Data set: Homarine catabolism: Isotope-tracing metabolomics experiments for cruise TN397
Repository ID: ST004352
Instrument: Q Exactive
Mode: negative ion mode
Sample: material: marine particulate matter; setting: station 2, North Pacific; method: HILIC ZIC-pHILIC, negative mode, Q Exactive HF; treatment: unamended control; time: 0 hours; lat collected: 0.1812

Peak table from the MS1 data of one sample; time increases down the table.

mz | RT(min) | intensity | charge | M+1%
199.1700 | 1.37 | 5.4e5 | 1 | 14
293.1763 | 1.37 | 3.3e5 | - | -
291.1969 | 1.37 | 1.4e5 | - | -
237.0355 | 1.37 | 9.5e4 | - | -
305.1760 | 1.37 | 9.1e4 | - | -
273.0028 | 1.37 | 8.6e4 | - | -
317.2125 | 1.37 | 8.0e4 | - | -
216.0889 | 1.37 | 7.3e4 | - | -
214.0782 | 1.37 | 7.1e4 | - | -
215.1649 | 1.37 | 6.4e4 | - | -
251.0515 | 1.37 | 5.8e4 | - | -
196.0624 | 1.37 | 4.7e4 | - | -
131.0354 | 1.38 | 3.8e5 | - | -
213.0894 | 1.38 | 1.0e5 | - | -
359.2231 | 1.38 | 9.7e4 | - | -
290.1844 | 1.38 | 6.3e4 | - | -
126.0300 | 1.38 | 4.8e4 | - | -
150.0300 | 1.38 | 4.6e4 | - | -
185.1542 | 1.40 | 1.7e5 | - | -
333.2075 | 1.40 | 1.3e5 | - | -
61.0271 | 1.40 | 1.2e5 | - | -
251.2018 | 1.40 | 8.2e4 | - | -
179.0708 | 1.40 | 8.0e4 | - | -
115.0503 | 1.40 | 6.0e4 | - | -
311.1865 | 1.40 | 4.9e4 | - | -
401.0880 | 1.41 | 9.1e4 | - | -
74.9927 | 1.41 | 6.0e4 | - | -
349.2025 | 1.41 | 6.0e4 | - | -
162.9817 | 1.43 | 5.1e5 | - | -
118.9915 | 1.43 | 1.9e5 | - | -
187.1334 | 1.43 | 7.4e4 | - | -
110.0237 | 1.43 | 6.8e4 | - | -
253.1446 | 1.43 | 6.0e4 | - | -
173.1177 | 1.44 | 1.7e5 | - | -
169.0864 | 1.44 | 9.6e4 | - | -
307.1920 | 1.44 | 7.6e4 | - | -
148.9517 | 1.46 | 1.7e5 | - | -
377.2335 | 1.46 | 1.5e5 | - | -
199.1335 | 1.46 | 1.0e5 | - | -
313.1450 | 1.46 | 9.0e4 | - | -
249.1499 | 1.46 | 8.2e4 | - | -
213.1493 | 1.46 | 7.3e4 | - | -
331.1917 | 1.46 | 5.0e4 | - | -
211.1336 | 1.46 | 4.6e4 | - | -
165.0914 | 1.47 | 1.0e5 | - | -
288.9978 | 1.47 | 9.6e4 | - | -
210.0783 | 1.49 | 8.6e4 | - | -
221.0819 | 1.49 | 8.5e4 | - | -
134.0588 | 1.49 | 7.3e4 | - | -
95.9750 | 1.49 | 6.8e4 | - | -
155.1069 | 1.49 | 5.6e4 | - | -
177.0915 | 1.50 | 2.0e5 | - | -
199.0431 | 1.50 | 1.3e5 | - | -
76.9868 | 1.52 | 2.9e5 | - | -
225.0073 | 1.52 | 2.4e5 | - | -
183.0670 | 1.52 | 9.5e4 | - | -
139.0504 | 1.52 | 6.8e4 | - | -
79.0290 | 1.52 | 6.7e4 | - | -
178.0614 | 1.52 | 6.1e4 | - | -
169.0511 | 1.52 | 5.0e4 | - | -
197.1182 | 1.52 | 4.3e4 | - | -
319.1400 | 1.53 | 3.7e5 | - | -
208.9897 | 1.53 | 1.1e5 | - | -
173.0225 | 1.55 | 9.7e4 | - | -
61.0030 | 1.57 | 1.2e5 | - | -
179.0344 | 1.57 | 1.1e5 | - | -
351.2183 | 1.57 | 7.6e4 | - | -
311.1866 | 1.58 | 1.3e5 | - | -
243.1715 | 1.58 | 1.2e5 | - | -
375.1662 | 1.58 | 1.0e5 | - | -
183.1021 | 1.58 | 8.2e4 | - | -
159.1019 | 1.58 | 8.1e4 | - | -
215.0095 | 1.58 | 5.1e4 | - | -
214.0807 | 1.60 | 1.8e5 | - | -
185.1178 | 1.60 | 1.3e5 | - | -
82.9598 | 1.60 | 9.7e4 | - | -
163.0757 | 1.60 | 7.9e4 | - | -
206.0462 | 1.60 | 6.7e4 | - | -
157.0114 | 1.60 | 6.0e4 | - | -
211.9122 | 1.61 | 1.2e5 | - | -
96.9087 | 1.61 | 1.1e5 | - | -
68.0242 | 1.61 | 9.0e4 | - | -
195.0293 | 1.61 | 6.8e4 | - | -
291.1608 | 1.61 | 4.9e4 | - | -
159.0067 | 1.63 | 1.6e5 | - | -
214.9685 | 1.63 | 1.5e5 | - | -
215.0739 | 1.63 | 1.5e5 | - | -
141.0911 | 1.63 | 6.5e4 | - | -
97.0085 | 1.63 | 6.5e4 | - | -
212.2350 | 1.63 | 6.3e4 | - | -
97.0100 | 1.63 | 5.7e4 | - | -
473.2822 | 1.63 | 5.7e4 | - | -
88.9869 | 1.63 | 5.6e4 | - | -
187.0976 | 1.63 | 5.3e4 | - | -
122.9662 | 1.63 | 4.6e4 | - | -
283.6374 | 1.63 | 4.6e4 | - | -
87.0440 | 1.64 | 4.2e5 | - | -
201.1493 | 1.64 | 1.7e5 | - | -
61.9981 | 1.64 | 1.4e5 | - | -
151.0392 | 1.64 | 9.5e4 | - | -
